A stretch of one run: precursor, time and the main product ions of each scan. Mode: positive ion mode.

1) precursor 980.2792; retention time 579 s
Product m/z  rel. int.
-------------------------
147.0648     1
207.0320     1
221.0836     3
239.0935     1
266.9990     1
281.0510     8
295.1034     2
299.0614     2
341.0180     4
355.0700     10
359.0298     1
369.1241     1
400.9860     1
415.0369     2
429.0894     14
503.1080     11
898.7026     1
963.2534     2
980.2812     100

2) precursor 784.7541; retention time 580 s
Product m/z  rel. int.
-------------------------
125.0004     2
184.0727     81
185.0765     3
186.0778     2
264.2684     20
502.4994     13
546.5255     2
579.5464     3
601.5065     2
725.5136     8
784.7541     100

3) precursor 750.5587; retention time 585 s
Product m/z  rel. int.
-------------------------
88.0774      1
88.1128      13
109.1028     1
151.1506     1
183.1746     2
184.0731     1
211.2063     3
239.2372     1
361.2713     2
387.2913     1
390.2741     3
439.3823     3
467.4082     28
468.4167     2
495.4411     27
522.4587     1
523.4717     24
550.4906     1
551.5040     4
715.5881     2
715.6566     3
715.6814     4
732.5240     1
732.7214     1
733.6283     1
733.7124     2
750.5563     100

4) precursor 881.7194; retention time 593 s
Product m/z  rel. int.
-------------------------
184.0727     4
535.4722     10
536.4750     12
559.4706     4
560.4772     7
561.4851     5
562.4927     7
576.5042     4
597.4885     4
599.4870     6
600.5063     2
601.5197     4
610.4948     3
622.4900     3
623.5004     4
624.5110     8
625.5171     3
823.6791     100
863.8088     2
864.7172     10
877.7284     11

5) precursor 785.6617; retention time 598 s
Product m/z  rel. int.
-------------------------
184.0723     15
185.0758     2
507.4420     2
521.4552     1
529.4307     1
535.4730     1
557.4506     1
613.5212     1
783.1126     1
783.1442     1
785.6635     100

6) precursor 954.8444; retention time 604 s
Product m/z  rel. int.
-------------------------
102.1281     8
355.0692     3
356.0706     2
357.0704     2
371.1028     4
372.1004     2
429.0878     1
431.0868     1
597.4865     3
599.5038     6
601.5209     4
619.4702     5
621.4847     10
623.5025     5
625.5162     2
626.5218     3
673.5101     2
898.8143     2
901.7264     57
951.7208     1
954.8313     100

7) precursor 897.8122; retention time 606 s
Product m/z  rel. int.
-------------------------
261.2212     7
263.2367     4
337.2745     6
338.2775     3
339.2896     5
340.2935     3
549.4886     5
550.4923     7
573.4883     4
574.4923     7
575.5046     17
576.5081     31
597.4890     34
598.4927     67
599.5048     55
600.5077     100
601.5201     42
602.5233     80
603.5353     4
604.5385     8
623.5040     8
624.5081     19
625.5196     4
626.5231     11
652.5382     5
862.7386     12
880.7498     92
894.8860     5

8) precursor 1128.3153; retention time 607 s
Product m/z  rel. int.
-------------------------
221.0834     3
281.0502     4
295.1023     2
299.0595     1
341.0178     2
355.0695     12
369.1218     1
415.0384     1
429.0883     13
503.1084     5
577.1253     1
651.1453     1
1111.2913    3
1128.3185    100

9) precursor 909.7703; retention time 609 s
Product m/z  rel. int.
-------------------------
264.2701     1
293.2248     1
311.2363     1
312.2411     1
561.4893     1
562.4899     1
563.5040     9
564.5073     15
576.5067     1
587.5020     1
588.5056     1
590.5210     1
609.4839     1
610.4910     2
612.5046     1
622.4894     1
623.5032     1
624.5065     1
635.5066     1
636.5092     2
649.5209     1
650.5229     3
652.5325     1
851.7101     16
852.7189     1
891.8394     3
892.7485     4
909.7750     100

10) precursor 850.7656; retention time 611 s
Product m/z  rel. int.
-------------------------
184.0726     1
263.2373     1
547.4814     1
548.4740     2
549.4805     4
549.5049     1
550.4855     9
551.4926     10
552.4979     11
553.5007     7
554.5185     1
555.5187     1
574.4915     3
575.4931     6
576.4994     12
577.5041     13
578.5152     7
579.5178     6
580.5355     1
602.5251     1
603.5241     2
604.5284     5
605.5327     4
815.7275     1
825.6973     3
833.7376     6
847.9379     1
850.7686     100

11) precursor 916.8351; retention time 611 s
Product m/z  rel. int.
-------------------------
88.0772      1
88.1127      7
264.2683     8
390.3728     1
600.5024     1
601.5153     1
603.5330     4
605.5498     9
612.6061     10
615.4994     1
617.5116     1
636.6312     2
856.7462     1
889.7280     1
898.8619     1
899.7639     2
916.8431     100

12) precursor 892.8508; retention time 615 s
Product m/z  rel. int.
-------------------------
88.1126      2
262.2526     12
264.2684     6
392.3882     1
575.5076     1
577.5197     3
586.5907     1
605.5458     1
610.5919     1
611.5066     1
612.5042     1
612.6075     17
630.6145     1
636.6304     1
857.6989     1
874.8510     1
875.7710     1
889.8635     1
892.8485     100

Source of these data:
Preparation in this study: Serum lipid extraction.
Method: LC-QTOF positive mode
Run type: pooled QC
Title: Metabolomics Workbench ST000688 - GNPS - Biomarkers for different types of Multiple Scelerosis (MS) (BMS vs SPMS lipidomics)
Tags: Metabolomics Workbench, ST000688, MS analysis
